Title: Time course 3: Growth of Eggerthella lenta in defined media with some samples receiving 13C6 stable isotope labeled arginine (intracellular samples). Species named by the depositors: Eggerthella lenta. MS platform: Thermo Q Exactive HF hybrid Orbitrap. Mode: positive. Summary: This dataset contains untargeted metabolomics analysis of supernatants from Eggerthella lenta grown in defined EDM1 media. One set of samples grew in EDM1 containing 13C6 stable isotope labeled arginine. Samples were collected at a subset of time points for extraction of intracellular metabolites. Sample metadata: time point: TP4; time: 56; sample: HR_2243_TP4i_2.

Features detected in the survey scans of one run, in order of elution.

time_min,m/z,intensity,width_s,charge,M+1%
3.07,196.1502,4.7e4,5,-,-
3.08,141.9524,1.9e5,52,-,-
3.08,138.0852,1.0e5,5,-,-
3.08,99.0137,6.7e4,3,-,-
3.08,146.0966,4.8e4,35,-,-
3.08,449.8146,4.6e4,29,-,-
3.10,214.0332,2.8e5,16,-,-
3.10,300.7007,7.6e4,6,-,-
3.10,599.3904,6.2e4,7,-,-
3.10,213.9737,4.7e4,19,-,-
3.11,77.0390,6.3e5,38,-,-
3.11,198.1769,2.6e5,8,-,-
3.11,141.9277,6.9e4,39,-,-
3.11,217.0981,6.7e4,14,-,-
3.11,182.9700,6.1e4,7,-,-
3.11,231.1303,5.5e4,6,-,-
3.11,405.8243,4.9e4,37,-,-
3.11,140.9667,4.9e4,9,-,-
3.11,176.9598,4.6e4,10,-,-
3.12,184.1695,1.5e5,7,-,-
3.12,183.9852,1.3e5,8,-,-
3.12,272.1857,1.1e5,7,-,-
3.12,214.0531,7.9e4,6,-,-
3.13,197.1683,1.0e5,10,-,-
3.13,214.1227,9.1e4,6,-,-
3.13,214.1295,7.3e4,3,-,-
3.13,197.0016,6.3e4,14,-,-
3.14,118.1228,1.3e5,8,-,-
3.14,159.0266,4.9e4,10,-,-
3.14,140.0978,4.3e4,11,-,-
3.15,106.0500,6.8e4,11,-,-
3.15,99.9693,6.2e4,8,-,-
3.15,233.1221,5.6e4,40,-,-
3.15,110.0602,4.3e4,42,-,-
3.16,214.1495,2.3e5,14,-,-
3.16,138.0961,1.6e5,16,-,-
3.16,215.1050,1.0e5,4,-,-
3.16,240.2329,8.7e4,6,-,-
3.16,404.8166,4.9e4,36,-,-
3.18,214.0605,8.3e4,7,-,-
3.18,202.0902,7.3e4,10,-,-
3.19,144.1021,7.2e5,253,-,-
3.19,100.9321,2.8e5,82,-,-
3.19,83.0605,1.8e5,16,-,-
3.19,192.1600,1.0e5,7,-,-
3.19,404.3009,8.3e4,11,-,-
3.19,140.1072,7.3e4,18,-,-
3.19,494.8122,5.2e4,9,-,-
3.19,112.0758,5.2e4,36,-,-
3.19,304.9024,4.8e4,13,-,-
3.19,394.3529,4.5e4,21,-,-
3.20,214.9718,1.4e5,14,-,-
3.20,213.2132,1.5e5,12,-,-
3.20,99.0138,6.4e4,10,-,-
3.23,187.1442,3.4e5,7,1,15
3.23,138.0852,1.1e5,8,-,-
3.23,139.0887,7.9e4,8,-,-
3.23,434.8220,5.0e4,27,-,-
3.24,160.1334,3.1e5,8,1,10
3.24,214.9777,8.9e4,5,-,-
3.24,213.2076,8.6e4,3,-,-
3.25,196.1872,7.9e4,18,-,-
3.27,214.0705,3.2e5,5,-,-
3.27,196.1600,2.9e5,40,-,-
3.27,197.1681,1.0e5,8,-,-
3.27,196.1530,7.9e4,4,-,-
3.27,144.9753,7.8e4,8,-,-
3.27,198.1743,6.3e4,8,-,-
3.27,260.2590,4.7e4,6,-,-
3.28,72.9372,6.3e5,47,-,-
3.28,170.0814,2.4e5,24,-,-
3.28,184.1696,1.7e5,6,-,-
3.28,193.1699,4.7e4,12,-,-
3.29,87.0918,6.7e5,25,-,-
3.29,60.0446,4.9e5,6,-,-
3.29,196.1805,2.5e5,107,-,-
3.29,208.1542,1.9e5,21,-,-
3.29,196.1493,5.8e4,6,-,-
3.29,201.9763,5.1e4,13,-,-
3.29,184.1337,4.6e4,79,-,-
3.30,214.1192,8.7e4,11,-,-
3.30,214.0535,8.3e4,5,-,-
3.30,214.1226,7.5e4,8,-,-
3.30,230.2477,5.3e4,4,-,-
3.30,214.2107,5.1e4,4,-,-
3.33,96.9610,1.0e5,4,-,-
3.34,183.0007,4.8e4,11,-,-
3.35,377.9576,8.2e4,7,-,-
3.36,237.0060,5.1e5,6,-,-
3.36,214.0636,1.2e5,5,-,-
3.36,197.1684,1.1e5,8,-,-
3.36,196.1553,8.6e4,4,-,-
3.36,219.1125,7.5e4,3,-,-
3.36,141.9698,5.9e4,18,-,-
3.36,239.0065,4.7e4,4,-,-
3.38,223.0544,5.2e4,113,-,-
3.38,142.1592,5.1e4,17,-,-
3.38,209.9460,5.0e4,43,-,-
3.39,196.1615,1.9e5,10,1,18
3.39,196.1503,5.7e4,7,-,-
3.39,182.9396,4.8e4,26,-,-
3.40,141.9536,1.2e5,15,-,-
3.40,141.9896,5.9e4,21,-,-
3.40,359.2366,5.1e4,14,-,-
3.40,244.8670,4.4e4,9,-,-
3.41,60.0446,5.0e5,19,-,-
3.41,198.1957,7.6e4,11,-,-
3.43,213.2075,7.9e4,12,-,-
3.44,121.0398,1.5e5,8,-,-
3.44,96.9611,1.1e5,8,-,-
3.44,214.9776,7.2e4,11,-,-
3.44,217.0981,7.0e4,28,-,-
3.44,190.1231,5.8e4,25,-,-
3.44,196.1173,5.6e4,3,-,-
3.44,140.0474,4.8e4,4,-,-
3.44,140.9667,4.8e4,6,-,-
3.44,141.1026,4.6e4,14,-,-
3.44,176.9598,4.6e4,7,-,-
3.44,140.1266,4.5e4,19,-,-
3.44,438.3793,4.3e4,52,-,-
3.45,197.1682,1.1e5,7,-,-
3.45,224.9886,8.3e4,28,-,-
3.45,214.1307,5.5e4,10,-,-
3.45,200.0747,4.6e4,9,-,-
3.46,121.9664,3.9e5,44,-,-
3.46,184.9894,1.1e5,15,-,-
3.46,226.0126,9.0e4,5,-,-
3.46,93.0449,5.4e4,5,-,-
3.46,214.0447,5.0e4,5,-,-
3.46,197.0015,4.7e4,15,-,-
3.46,214.2099,4.7e4,9,-,-
3.47,300.1992,5.5e5,4,2,35
3.47,182.9761,1.5e5,23,-,-
3.47,238.1235,1.2e5,10,-,-
3.47,140.9667,6.8e4,4,-,-
3.47,214.1369,5.6e4,4,-,-
3.47,214.0673,2.1e5,19,-,-
3.47,196.1836,1.2e5,38,-,-
3.47,599.3912,8.9e4,4,1,53
3.47,214.1226,7.5e4,3,-,-
3.49,214.1157,1.4e5,13,-,-
3.49,214.0603,1.4e5,4,-,-
3.51,86.0966,6.8e5,7,-,-
3.52,215.1038,8.7e4,5,-,-
3.52,214.2040,4.8e4,25,-,-
3.53,96.9611,1.0e5,14,-,-
3.53,99.9691,4.4e4,3,-,-
3.54,140.1435,6.1e4,13,-,-
3.54,176.1438,5.1e4,35,-,-
3.54,99.0138,4.7e4,15,-,-
3.54,214.1124,1.7e5,16,-,-
3.54,144.9888,7.2e4,11,-,-
3.55,197.1682,9.9e4,17,-,-
3.55,198.1956,8.9e4,18,-,-
3.55,214.0571,8.6e4,12,-,-
3.55,231.1302,6.2e4,11,-,-
3.55,159.0267,5.0e4,25,-,-
3.55,246.2428,4.9e4,16,-,-
3.55,437.7966,4.7e4,6,-,-
3.57,77.0390,5.9e5,5,-,-
3.57,198.1770,2.8e5,11,-,-
3.57,219.1126,5.1e4,5,-,-
3.59,214.1477,2.8e5,29,1,13
3.59,89.5069,1.2e5,29,-,-
3.59,196.2194,7.3e4,13,-,-
3.59,157.1419,7.2e4,8,-,-
3.59,219.0482,6.4e4,16,-,-
3.59,183.0304,5.3e4,34,-,-
3.59,141.9475,4.6e4,27,-,-
3.60,196.1509,6.7e4,16,-,-
3.60,214.1305,5.2e4,8,-,-
3.61,150.0552,4.5e4,8,-,-
3.61,200.0746,4.5e4,39,-,-
3.61,230.2477,4.5e4,16,-,-
3.62,103.9557,7.3e5,34,-,-
3.62,88.1122,5.3e5,9,-,-
3.62,137.1076,1.5e5,12,-,-
3.62,144.9884,7.2e4,9,-,-
3.62,227.2197,5.0e4,26,-,-
3.63,253.1917,1.7e5,7,-,-
3.63,181.1336,5.9e4,16,-,-
3.63,228.2331,5.3e4,6,-,-
3.63,182.1540,5.2e4,17,-,-
3.63,99.0138,5.2e4,7,-,-
3.63,214.0540,5.0e4,5,-,-
3.63,78.0423,4.7e4,13,-,-
3.65,142.0040,1.7e5,17,-,-
3.65,214.0399,5.8e4,3,-,-
3.66,159.0267,4.5e4,14,-,-
3.68,196.2213,7.1e4,6,-,-
3.69,98.5122,7.7e5,22,-,-
3.70,214.0342,2.4e5,10,-,-
3.70,197.0016,4.6e4,20,-,-
3.70,214.0502,4.5e4,11,-,-
3.71,198.1961,9.0e4,14,-,-
3.71,215.1047,8.8e4,5,-,-
3.71,182.9980,6.9e4,36,-,-
3.71,248.2220,4.5e4,3,-,-
3.72,198.1769,2.8e5,5,-,-
3.72,214.1452,2.5e5,9,-,-
